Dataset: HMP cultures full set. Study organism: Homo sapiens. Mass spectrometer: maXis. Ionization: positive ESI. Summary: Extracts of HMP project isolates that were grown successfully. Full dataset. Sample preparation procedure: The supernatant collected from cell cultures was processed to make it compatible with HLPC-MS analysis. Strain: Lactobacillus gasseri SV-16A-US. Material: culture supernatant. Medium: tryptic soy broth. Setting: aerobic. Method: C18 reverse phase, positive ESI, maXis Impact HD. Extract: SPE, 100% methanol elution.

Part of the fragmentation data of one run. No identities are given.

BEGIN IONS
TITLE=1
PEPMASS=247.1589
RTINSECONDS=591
124.079 100
116.061 18
132.090 17
188.084 11
104.043 9
191.070 8
182.094 8
207.137 8
202.104 7
192.075 7
141.084 7
165.103 6
117.064 5
END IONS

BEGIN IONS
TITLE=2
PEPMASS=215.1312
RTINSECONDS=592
116.061 100
80.938 53
129.061 19
157.019 18
133.924 17
132.093 13
147.007 13
187.097 11
END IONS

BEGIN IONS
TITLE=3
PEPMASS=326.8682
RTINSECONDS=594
90.966 100
253.917 13
310.116 12
158.103 10
261.001 9
292.105 9
203.043 8
130.052 7
214.082 7
261.892 7
259.028 7
261.181 7
159.077 6
269.133 6
187.214 6
225.121 6
232.085 6
288.149 6
158.956 5
279.018 5
279.892 5
325.172 5
END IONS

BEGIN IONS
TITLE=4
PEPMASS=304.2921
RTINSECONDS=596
304.296 100
302.297 58
91.045 48
80.938 22
92.047 13
143.075 13
143.112 10
187.134 9
247.089 9
107.958 9
88.069 8
138.102 7
285.292 7
201.144 6
212.233 6
230.065 6
END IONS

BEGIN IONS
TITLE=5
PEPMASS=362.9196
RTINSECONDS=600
90.968 100
158.956 54
226.944 35
361.357 8
91.044 6
248.908 5
184.895 5
147.058 5
80.942 5
158.925 4
320.085 4
361.240 4
319.154 3
END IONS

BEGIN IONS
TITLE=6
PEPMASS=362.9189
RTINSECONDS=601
158.955 100
90.968 91
226.946 28
361.138 7
91.973 4
318.246 4
332.131 4
228.946 3
160.952 3
305.286 3
323.093 3
221.915 2
159.954 2
184.883 2
END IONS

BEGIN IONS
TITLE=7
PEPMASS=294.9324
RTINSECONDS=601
158.956 100
90.968 77
226.944 33
131.055 8
236.094 8
179.179 8
106.066 7
203.076 7
227.958 7
235.234 7
129.068 6
159.026 6
217.097 5
199.119 5
243.049 5
186.217 5
233.129 5
134.061 4
293.268 4
276.165 4
273.254 4
END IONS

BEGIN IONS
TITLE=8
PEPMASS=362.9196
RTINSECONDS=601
158.958 100
90.968 80
226.944 29
332.136 6
346.187 6
91.969 6
334.888 5
361.372 4
108.976 4
293.012 3
323.153 3
226.902 3
END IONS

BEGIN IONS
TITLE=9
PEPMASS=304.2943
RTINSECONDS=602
304.293 100
91.046 38
212.230 12
302.302 4
210.256 4
199.873 4
272.145 4
238.906 3
90.965 3
248.145 3
164.072 2
92.047 2
216.859 2
209.853 2
285.290 2
158.142 2
276.870 2
138.000 2
212.800 1
100.919 1
END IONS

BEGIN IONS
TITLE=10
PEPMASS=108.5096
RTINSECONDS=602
86.996 100
96.001 79
97.002 29
88.994 23
77.991 23
106.007 22
85.999 20
95.001 11
105.008 9
107.005 9
100.004 8
END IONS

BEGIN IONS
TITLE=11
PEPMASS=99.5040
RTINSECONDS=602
97.001 100
87.996 35
95.999 16
86.995 14
88.990 8
97.999 7
78.990 5
92.940 3
END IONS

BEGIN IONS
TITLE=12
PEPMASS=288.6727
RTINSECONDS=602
116.064 100
110.062 73
86.089 26
251.152 23
124.076 16
236.894 15
95.053 13
230.890 13
264.872 12
224.138 11
218.900 10
207.121 10
284.885 10
116.036 10
222.855 9
175.036 9
155.970 8
268.871 8
186.962 8
228.878 8
218.857 8
223.839 8
END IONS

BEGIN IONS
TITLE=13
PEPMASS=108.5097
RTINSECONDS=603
86.995 100
96.001 78
105.007 13
106.007 10
97.000 10
85.997 7
77.991 6
95.004 4
99.007 2
99.940 2
87.996 2
98.004 2
107.005 2
89.932 1
END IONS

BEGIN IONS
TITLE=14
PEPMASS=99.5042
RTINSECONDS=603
97.001 100
87.996 35
86.995 32
96.001 13
98.000 9
88.992 6
78.990 5
89.997 2
77.989 2
92.993 2
92.939 1
90.939 1
END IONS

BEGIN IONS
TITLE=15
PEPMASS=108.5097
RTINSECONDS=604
86.995 100
96.001 94
85.998 14
105.007 12
95.003 10
77.990 7
97.000 7
106.008 6
87.997 4
98.002 3
99.938 3
99.006 2
90.941 1
END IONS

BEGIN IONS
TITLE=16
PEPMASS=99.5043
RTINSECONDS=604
97.001 100
86.996 43
87.995 36
96.001 30
97.999 16
90.939 8
77.990 7
88.994 6
78.991 4
74.928 2
88.044 2
87.044 2
97.056 2
79.991 2
92.995 1
END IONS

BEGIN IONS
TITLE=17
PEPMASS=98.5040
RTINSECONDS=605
86.996 100
96.001 86
97.001 34
87.995 12
90.939 11
77.990 10
95.003 5
85.999 4
88.992 2
82.046 1
88.016 1
82.988 1
74.929 1
90.918 1
87.083 1
END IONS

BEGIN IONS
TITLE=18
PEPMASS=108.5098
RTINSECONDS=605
86.995 100
96.001 67
105.007 10
95.004 8
85.998 8
77.990 6
99.941 5
97.001 4
99.003 2
87.996 2
98.004 2
90.940 1
94.980 1
END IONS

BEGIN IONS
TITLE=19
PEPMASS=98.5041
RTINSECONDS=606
96.001 100
86.995 95
97.002 23
90.940 7
77.988 5
87.995 5
95.004 4
88.015 3
89.932 2
88.997 1
85.997 1
88.940 1
79.011 1
96.103 1
END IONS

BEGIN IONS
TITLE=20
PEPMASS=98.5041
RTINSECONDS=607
86.996 100
96.001 86
97.002 13
77.991 6
85.998 6
90.939 4
95.004 4
87.996 4
87.038 1
88.015 1
END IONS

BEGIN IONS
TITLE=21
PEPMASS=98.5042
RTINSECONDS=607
96.001 100
86.996 95
90.940 6
77.990 6
97.001 5
87.997 4
85.998 4
95.004 3
END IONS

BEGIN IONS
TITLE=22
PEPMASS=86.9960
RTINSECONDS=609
86.994 100
76.994 38
82.508 36
END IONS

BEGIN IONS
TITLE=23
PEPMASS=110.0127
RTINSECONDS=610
86.996 100
96.001 73
105.007 9
77.990 8
99.006 7
85.997 5
99.941 3
97.002 3
106.007 2
87.996 2
95.005 2
98.008 1
108.012 1
END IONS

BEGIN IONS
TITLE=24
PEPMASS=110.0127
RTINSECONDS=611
86.996 100
96.001 73
77.990 11
99.005 8
105.007 8
85.999 6
87.997 4
97.001 3
99.939 3
90.941 3
106.009 2
95.005 2
98.005 2
110.013 2
END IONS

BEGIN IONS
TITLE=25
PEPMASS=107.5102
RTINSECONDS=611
85.998 100
95.004 51
93.012 12
95.999 8
76.991 7
82.993 6
77.989 6
99.007 5
104.009 5
99.939 5
86.995 5
89.931 4
97.940 4
99.028 3
104.061 3
END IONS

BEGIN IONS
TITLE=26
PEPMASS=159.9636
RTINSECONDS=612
159.964 100
141.952 57
90.940 52
131.966 48
113.956 38
100.938 20
117.949 17
97.960 17
133.964 16
107.941 12
132.965 11
129.974 11
118.936 10
148.970 9
117.973 9
130.958 9
126.948 8
136.946 8
125.982 7
87.920 7
125.958 6
147.956 6
END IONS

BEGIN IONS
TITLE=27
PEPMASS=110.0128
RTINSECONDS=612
86.996 100
96.002 84
105.007 8
77.991 8
99.006 6
97.002 5
99.940 4
85.998 4
98.005 3
87.996 3
110.013 2
90.940 2
106.008 2
95.004 2
82.987 2
END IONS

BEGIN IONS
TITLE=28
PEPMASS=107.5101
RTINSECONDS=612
85.998 100
95.003 71
96.002 28
76.992 18
88.923 12
79.008 12
98.006 11
93.015 9
96.095 9
89.931 9
90.899 9
105.005 9
86.996 8
90.943 7
104.009 6
85.942 6
96.999 6
END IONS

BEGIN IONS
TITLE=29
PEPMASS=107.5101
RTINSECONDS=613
95.004 100
85.999 74
86.995 55
88.923 32
105.008 29
77.991 15
76.993 14
104.010 14
97.003 10
97.947 10
100.933 7
88.906 5
90.939 5
END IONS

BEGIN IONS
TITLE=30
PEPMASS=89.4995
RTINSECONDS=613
86.996 100
77.991 10
85.999 9
75.985 2
79.010 1
END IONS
